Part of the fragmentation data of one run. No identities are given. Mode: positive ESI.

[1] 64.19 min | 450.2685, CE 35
229.194 105
286.224 195
335.019 94
356.891 120
373.235 109
376.127 195
386.982 118
392.295 117
393.224 457
398.784 146
400.901 153
404.085 128
405.068 187
406.123 130
409.077 145
415.389 231
432.420 999
433.153 617

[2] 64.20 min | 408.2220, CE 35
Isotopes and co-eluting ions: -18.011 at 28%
154.896 65
168.959 40
171.153 43
187.958 52
200.942 55
236.994 37
257.268 39
292.330 52
303.260 47
308.268 57
348.382 96
365.453 61
372.447 31
377.945 47
389.436 128
390.446 999
391.294 210

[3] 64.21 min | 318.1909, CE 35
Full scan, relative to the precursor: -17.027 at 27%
109.074 31
183.161 72
241.008 62
261.101 30
282.999 198
300.235 196
301.041 999

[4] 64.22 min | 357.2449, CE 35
245.235 46
263.320 40
283.033 31
321.283 71
339.240 999
348.363 35

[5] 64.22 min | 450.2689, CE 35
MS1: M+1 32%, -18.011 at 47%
229.074 87
271.911 82
281.151 61
294.927 120
317.830 93
319.187 50
368.972 82
372.192 50
393.261 129
396.169 112
398.734 102
401.422 60
414.271 309
415.381 563
430.888 57
432.334 999
433.091 584
434.953 74

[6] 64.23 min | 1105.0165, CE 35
1026.822 350
1086.010 653
1087.177 427
1088.891 999

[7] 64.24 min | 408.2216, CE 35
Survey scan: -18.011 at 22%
153.061 40
168.798 35
224.237 57
235.279 39
262.083 31
310.359 44
342.992 38
348.960 68
350.222 141
355.815 32
367.324 54
372.363 67
373.367 58
376.459 36
389.335 61
390.435 999
391.468 147
398.914 152

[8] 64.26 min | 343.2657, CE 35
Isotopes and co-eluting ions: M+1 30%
307.181 41
325.203 999

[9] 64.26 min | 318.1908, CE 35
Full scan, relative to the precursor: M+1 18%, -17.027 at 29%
108.982 35
156.892 42
182.845 78
240.983 82
276.797 56
282.163 57
283.143 88
300.845 999

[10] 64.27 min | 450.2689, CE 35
155.046 102
167.135 247
170.916 159
183.229 183
226.160 101
253.117 150
265.145 137
293.761 95
309.202 223
364.249 93
381.378 153
387.210 181
396.799 161
400.881 122
405.996 115
415.237 835
432.354 999
433.083 564

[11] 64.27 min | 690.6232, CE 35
283.250 324
321.317 260
325.351 287
408.116 338
435.019 315
519.056 217
565.065 518
577.316 999
588.420 303
602.940 617
608.787 390
610.329 432
616.953 225
646.418 260
649.264 350
649.938 352
672.257 644
673.279 785

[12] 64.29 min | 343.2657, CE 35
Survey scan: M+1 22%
307.311 40
325.224 999

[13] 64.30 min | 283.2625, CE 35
95.023 205
97.001 75
109.046 202
111.039 52
121.000 120
122.945 94
135.059 158
136.987 64
149.163 126
163.087 56
165.188 53
169.129 55
177.190 92
183.116 60
222.955 74
247.254 355
265.172 999
267.260 79

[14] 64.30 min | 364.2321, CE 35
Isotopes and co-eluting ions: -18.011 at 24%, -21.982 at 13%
110.901 119
167.117 105
169.202 150
178.981 103
271.122 184
276.190 233
301.159 220
302.209 132
306.283 371
310.021 107
319.348 226
323.109 281
328.190 160
333.071 119
342.651 334
346.192 999
347.057 229
350.342 191

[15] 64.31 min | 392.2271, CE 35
123.146 78
148.883 999
150.025 527
157.808 39
166.996 215
167.943 102
227.251 34
234.298 43
260.825 54
279.183 162
280.076 120
292.192 39
329.150 33
341.110 48
356.254 32
373.260 45
374.183 277
375.096 147

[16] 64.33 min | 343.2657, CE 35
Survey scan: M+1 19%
307.254 36
325.254 999

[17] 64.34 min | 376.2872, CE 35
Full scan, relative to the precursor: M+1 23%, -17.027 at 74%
163.113 66
177.135 84
213.219 66
249.186 98
269.327 120
292.168 94
292.904 66
299.072 67
300.091 93
313.175 175
325.262 86
334.940 139
340.178 83
341.051 398
344.988 120
352.229 92
358.306 999
359.224 528

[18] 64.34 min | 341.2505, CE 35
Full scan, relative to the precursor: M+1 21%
121.007 33
135.076 33
209.087 35
247.313 60
305.193 58
323.208 999

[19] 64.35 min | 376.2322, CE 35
136.964 64
152.907 90
157.150 81
173.015 91
181.127 65
236.123 63
253.003 70
287.894 60
293.265 64
294.323 62
315.189 70
330.850 129
332.106 59
334.911 169
340.052 90
341.165 399
358.158 699
359.081 999

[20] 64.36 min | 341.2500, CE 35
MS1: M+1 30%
247.219 56
305.265 36
323.230 999

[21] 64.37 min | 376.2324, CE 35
112.965 122
152.958 98
174.812 121
190.824 168
208.073 86
255.313 122
257.885 78
304.250 94
312.279 224
312.962 405
316.999 90
327.119 288
330.074 74
331.028 136
333.036 103
340.731 638
358.236 999
359.018 965

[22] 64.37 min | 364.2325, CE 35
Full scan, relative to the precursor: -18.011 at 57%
123.151 102
153.151 122
156.810 205
168.034 139
227.183 224
228.976 100
237.025 146
259.229 193
289.031 115
292.217 145
306.038 197
315.030 160
318.123 89
320.051 165
321.067 298
328.301 102
346.384 999
347.173 208

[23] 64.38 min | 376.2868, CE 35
122.925 72
156.947 70
162.060 61
195.111 120
207.070 59
243.070 60
253.294 80
283.975 98
293.048 118
298.741 92
322.999 66
327.176 209
339.792 72
341.050 606
341.955 54
344.863 144
358.063 364
358.938 999

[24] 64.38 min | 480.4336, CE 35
184.841 216
206.193 194
349.049 194
351.274 311
357.427 455
363.220 170
373.045 250
376.406 177
379.103 243
420.182 670
421.218 486
433.395 549
435.334 268
437.192 282
443.743 435
462.012 999
462.831 451
463.481 702

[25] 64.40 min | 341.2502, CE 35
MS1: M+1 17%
283.081 35
323.208 999

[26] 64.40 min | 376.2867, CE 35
143.076 209
209.226 178
231.069 125
244.240 195
276.329 135
292.965 278
314.359 165
319.151 153
324.993 171
331.161 127
334.245 160
340.213 140
341.132 151
347.204 118
352.993 159
358.313 999
359.216 676
365.211 187

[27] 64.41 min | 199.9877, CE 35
96.917 43
98.020 31
158.895 999
182.126 46

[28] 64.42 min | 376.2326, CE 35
112.896 120
121.051 96
127.078 154
156.816 164
161.126 117
163.182 129
246.137 96
290.315 143
313.056 112
327.319 129
330.977 174
334.228 117
334.867 109
340.089 165
340.948 520
347.145 105
358.234 999
359.189 999

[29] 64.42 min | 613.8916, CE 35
283.017 166
311.265 190
344.975 186
346.177 155
350.995 257
353.356 503
367.424 164
372.063 234
392.182 164
399.279 316
421.053 185
441.140 473
455.234 376
481.315 236
493.822 189
495.092 170
570.876 166
595.162 999

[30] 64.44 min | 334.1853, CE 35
96.933 276
100.904 363
109.083 272
112.995 392
115.018 197
123.053 189
139.102 151
149.090 491
167.088 350
169.037 334
170.118 129
171.052 388
256.876 141
281.040 106
285.348 150
289.070 139
316.358 999
317.220 214

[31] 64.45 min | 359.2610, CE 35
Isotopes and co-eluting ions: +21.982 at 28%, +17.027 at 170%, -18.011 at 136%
185.157 40
211.088 77
265.332 33
271.095 46
301.190 56
313.017 82
313.880 64
314.941 55
323.133 137
328.222 39
341.250 999
342.032 94
353.082 97

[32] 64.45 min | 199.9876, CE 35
81.017 32
82.970 31
94.873 31
96.904 35
108.026 34
158.862 999
181.028 41
182.034 37

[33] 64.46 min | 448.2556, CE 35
152.035 123
153.159 137
155.092 163
156.816 94
181.146 115
210.159 185
229.124 282
275.233 190
348.989 95
371.188 192
374.167 148
384.985 130
389.274 170
390.106 134
399.150 161
413.116 323
430.265 999
431.218 336

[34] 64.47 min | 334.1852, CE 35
96.929 300
100.929 252
110.950 192
113.025 558
123.049 251
124.981 148
138.841 105
148.910 626
155.060 194
167.059 356
168.935 564
171.005 387
186.953 160
246.185 132
289.102 129
299.013 398
316.084 999
317.156 804

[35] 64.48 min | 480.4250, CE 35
167.173 85
222.978 60
281.162 68
283.898 104
322.070 72
349.073 132
393.362 80
398.234 79
401.415 98
417.389 106
418.125 91
421.349 177
423.364 153
437.245 81
444.948 263
462.362 999
463.295 376
471.262 74

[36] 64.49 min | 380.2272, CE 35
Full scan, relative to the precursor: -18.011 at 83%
122.921 64
192.095 115
193.178 70
194.166 73
209.184 68
217.911 189
225.792 93
235.263 60
265.218 192
292.264 203
307.378 111
321.213 94
322.731 92
344.414 239
345.131 64
361.719 401
362.359 999
363.260 539

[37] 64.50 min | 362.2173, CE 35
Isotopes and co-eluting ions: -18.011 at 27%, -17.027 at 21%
123.137 70
168.893 151
192.234 65
200.087 58
213.106 53
227.272 137
251.227 57
278.219 87
282.239 64
285.070 142
287.996 176
302.132 131
313.019 114
319.355 88
326.949 346
334.362 72
344.360 999
345.191 266

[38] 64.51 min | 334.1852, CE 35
100.920 489
108.963 154
111.060 380
112.860 659
115.118 200
120.986 226
137.109 145
138.991 143
148.975 932
154.961 318
166.947 502
169.091 407
170.829 485
186.887 145
204.166 174
256.845 146
316.032 999
317.164 655

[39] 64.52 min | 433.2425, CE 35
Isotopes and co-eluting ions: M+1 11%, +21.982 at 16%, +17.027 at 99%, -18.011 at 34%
172.986 104
182.921 84
205.033 56
226.062 102
234.855 56
321.065 59
327.870 66
345.087 116
346.038 113
362.166 69
373.836 56
375.109 118
387.112 56
397.836 217
404.875 58
415.281 999
416.193 140
417.157 129

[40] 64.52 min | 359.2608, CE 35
113.000 31
123.001 35
125.005 33
241.226 44
255.013 60
265.221 50
271.002 36
295.015 32
312.206 39
315.336 37
323.253 81
341.161 999
341.967 33

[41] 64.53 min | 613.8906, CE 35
293.305 130
295.265 345
339.399 182
351.407 243
355.176 280
381.290 153
383.320 265
384.394 475
434.214 156
437.462 164
454.138 149
465.741 496
502.146 207
509.414 240
555.570 132
569.591 125
595.501 530
596.266 999

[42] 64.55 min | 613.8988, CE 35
209.262 331
251.795 288
317.302 353
365.268 327
366.227 354
369.340 365
407.413 396
409.365 232
455.163 308
481.326 485
484.428 258
525.160 399
550.242 490
553.457 380
560.375 232
591.751 999
595.434 740
596.622 244

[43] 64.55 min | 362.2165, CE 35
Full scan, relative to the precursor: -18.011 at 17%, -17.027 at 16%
112.854 57
134.020 58
151.084 59
168.966 80
179.159 86
253.068 145
254.973 81
257.126 140
267.158 110
281.142 53
285.047 178
300.166 116
305.213 78
308.685 109
326.245 177
327.168 59
344.171 999
345.051 391

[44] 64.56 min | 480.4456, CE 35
155.027 185
207.177 161
229.223 228
267.062 157
291.004 268
292.035 243
305.234 138
399.067 282
405.149 191
417.040 218
418.157 177
421.210 159
423.215 194
444.106 222
445.032 315
462.393 999
463.131 735
470.993 397

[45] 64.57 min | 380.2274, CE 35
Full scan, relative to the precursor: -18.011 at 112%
158.102 59
196.943 51
250.186 90
284.222 64
292.052 175
297.023 143
304.265 67
322.234 190
323.267 93
326.993 97
332.243 157
336.137 52
339.905 75
344.355 52
350.784 225
353.282 64
362.301 999
363.304 347

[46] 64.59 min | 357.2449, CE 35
251.226 31
315.962 38
321.171 104
339.264 999

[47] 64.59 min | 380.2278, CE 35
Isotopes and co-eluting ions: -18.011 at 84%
119.155 48
137.883 52
187.175 77
258.991 142
266.152 49
267.198 74
293.250 85
318.189 58
319.993 52
321.290 262
322.154 63
327.399 52
329.163 47
334.241 140
339.143 61
348.315 117
362.078 999
362.879 351

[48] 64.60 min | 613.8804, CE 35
191.893 296
195.148 236
225.010 275
239.260 253
293.059 301
331.181 202
334.146 220
367.203 508
409.493 580
423.697 294
428.414 548
439.343 373
441.436 706
458.958 246
475.187 251
567.321 316
595.144 999
596.564 231

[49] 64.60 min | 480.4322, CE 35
142.815 289
200.949 322
250.315 169
335.268 440
338.149 203
346.416 261
359.309 157
417.131 449
419.109 160
420.275 568
423.266 652
426.857 152
434.170 323
444.329 353
460.227 240
462.300 999
463.123 935
471.350 209

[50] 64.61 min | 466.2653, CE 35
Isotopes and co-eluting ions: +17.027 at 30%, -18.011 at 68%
143.111 94
169.020 79
242.958 65
318.960 65
338.215 115
345.047 154
350.336 72
351.212 132
352.062 74
376.220 85
377.311 64
405.052 149
408.330 240
415.155 114
430.973 170
448.215 999
449.127 210
456.712 198

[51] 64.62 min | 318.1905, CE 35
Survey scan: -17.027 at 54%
109.025 48
123.060 32
155.136 34
169.092 32
183.050 114
241.034 76
251.230 49
261.974 68
268.936 53
274.306 47
276.815 46
283.187 180
286.875 68
288.224 32
300.204 445
301.022 999

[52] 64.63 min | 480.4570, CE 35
183.030 105
187.039 101
212.216 139
285.076 119
307.204 101
319.214 101
382.794 130
393.277 171
415.729 105
420.304 201
422.405 162
423.112 98
427.171 415
434.017 218
439.154 261
449.368 323
462.325 999
463.190 920

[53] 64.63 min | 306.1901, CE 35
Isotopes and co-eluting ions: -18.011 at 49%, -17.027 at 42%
96.906 140
113.005 293
168.986 90
192.098 76
194.173 91
200.168 78
248.106 112
257.207 131
260.081 210
265.206 82
269.932 78
270.886 242
275.064 122
277.090 116
282.956 90
287.985 962
288.983 999
297.063 267

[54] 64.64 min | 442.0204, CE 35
193.043 127
251.015 230
283.228 216
293.237 130
310.096 129
353.192 230
367.278 156
381.385 216
382.366 129
383.423 322
401.385 634
406.046 182
413.048 208
419.368 345
423.320 999
424.354 651
425.407 183
432.830 118

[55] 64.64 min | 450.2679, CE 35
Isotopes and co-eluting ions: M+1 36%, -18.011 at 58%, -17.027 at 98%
222.876 51
232.235 71
277.335 68
279.111 64
284.965 65
313.241 50
338.828 199
342.805 89
374.897 50
375.780 58
383.239 47
401.027 101
415.104 684
417.424 117
419.043 50
432.299 999
433.285 335
441.102 272

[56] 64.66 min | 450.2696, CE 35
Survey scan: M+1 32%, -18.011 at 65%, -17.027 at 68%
112.937 67
152.066 70
169.068 188
183.125 93
197.127 193
203.078 125
222.825 141
278.156 149
299.253 178
339.066 151
384.799 117
388.397 306
391.479 65
407.143 83
414.285 202
415.302 999
432.258 923
433.223 378

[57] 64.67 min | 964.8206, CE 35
472.038 903
529.365 303
758.737 999
920.904 648

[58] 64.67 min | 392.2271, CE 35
114.904 36
123.107 65
131.155 38
148.996 999
150.080 396
166.963 279
167.888 63
260.937 93
261.788 46
279.314 166
280.080 139
303.823 34
343.038 49
349.062 47
356.704 138
374.059 230
374.933 201
376.766 33

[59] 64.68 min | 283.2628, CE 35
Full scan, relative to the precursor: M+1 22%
95.027 188
97.094 66
109.014 155
111.014 73
121.131 120
123.104 185
135.055 150
149.059 148
163.213 78
165.034 113
169.035 74
205.262 71
223.108 177
237.022 113
247.250 443
255.165 73
265.185 999
267.076 170

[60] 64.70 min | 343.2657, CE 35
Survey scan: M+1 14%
307.233 40
325.271 999

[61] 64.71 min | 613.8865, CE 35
179.963 237
308.366 184
335.226 159
357.196 303
371.755 168
399.363 245
439.439 411
455.179 515
467.298 266
479.330 374
483.453 254
503.417 175
523.465 237
537.464 222
551.435 201
552.983 395
586.863 246
595.300 999

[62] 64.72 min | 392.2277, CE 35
114.134 67
148.989 999
150.018 326
166.906 131
168.024 56
261.153 46
265.283 46
279.124 156
280.140 156
328.898 62
342.192 62
343.272 67
356.161 75
357.082 97
374.444 256
375.374 60
376.280 47
383.294 59

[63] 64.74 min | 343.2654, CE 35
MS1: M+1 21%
307.252 47
325.182 999

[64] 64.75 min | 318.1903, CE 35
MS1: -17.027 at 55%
110.872 49
121.120 33
123.088 74
156.958 55
169.116 53
171.029 35
183.099 108
213.189 34
254.928 101
262.149 65
266.903 33
268.982 73
272.760 51
276.896 47
283.032 158
286.980 68
300.137 235
301.001 999

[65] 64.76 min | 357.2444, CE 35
245.108 31
283.158 49
311.102 40
321.286 53
339.227 999

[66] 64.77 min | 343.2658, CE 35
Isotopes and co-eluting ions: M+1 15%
307.258 44
325.228 999

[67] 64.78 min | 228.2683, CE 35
71.001 176
85.010 103
170.006 50
175.145 176
186.970 999
192.108 42
193.058 370
207.170 128
210.023 362
211.140 336

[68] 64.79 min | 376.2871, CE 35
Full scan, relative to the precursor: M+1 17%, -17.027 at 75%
123.054 73
137.046 141
152.075 107
176.856 89
267.285 73
276.312 122
293.072 67
296.980 88
298.997 72
313.127 75
329.982 101
331.299 102
332.176 125
334.797 162
341.086 91
354.103 120
358.417 999
359.166 710

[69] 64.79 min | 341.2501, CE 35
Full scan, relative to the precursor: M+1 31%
121.033 56
247.209 50
305.156 43
323.223 999

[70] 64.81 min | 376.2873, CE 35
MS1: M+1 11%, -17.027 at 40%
137.142 89
138.919 162
156.857 156
164.974 108
226.193 121
261.253 169
262.008 87
269.040 240
275.214 135
318.345 107
327.183 172
330.305 131
333.225 161
340.238 274
341.099 528
344.790 180
358.197 999
359.046 536

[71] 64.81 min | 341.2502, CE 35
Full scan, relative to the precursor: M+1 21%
121.099 30
160.996 35
247.234 36
305.241 49
323.194 999

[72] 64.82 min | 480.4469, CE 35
156.843 151
161.210 149
170.062 153
183.201 140
229.026 380
278.174 149
340.127 164
376.808 357
392.421 140
393.224 313
417.428 236
419.161 137
422.393 415
423.145 196
431.133 256
462.396 999
463.270 750
471.404 168

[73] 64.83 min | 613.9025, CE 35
295.253 319
323.194 325
351.267 831
355.143 449
367.219 591
383.058 513
397.192 379
423.150 394
481.224 501
505.582 409
539.306 529
555.414 387
565.848 472
568.182 416
578.429 375
595.367 999
596.607 345
597.580 384

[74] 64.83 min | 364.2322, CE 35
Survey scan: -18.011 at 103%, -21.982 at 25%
112.979 75
116.144 84
123.073 195
140.973 109
276.299 324
278.841 105
300.252 94
304.126 75
305.015 155
306.378 75
308.231 115
318.704 144
328.214 294
329.409 59
336.666 117
344.100 63
346.242 999
347.158 117

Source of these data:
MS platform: LTQ-FT (Thermo Fisher Scientific)
Sample: blank or medium control
Data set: LC-MS analysis of parsley
Repository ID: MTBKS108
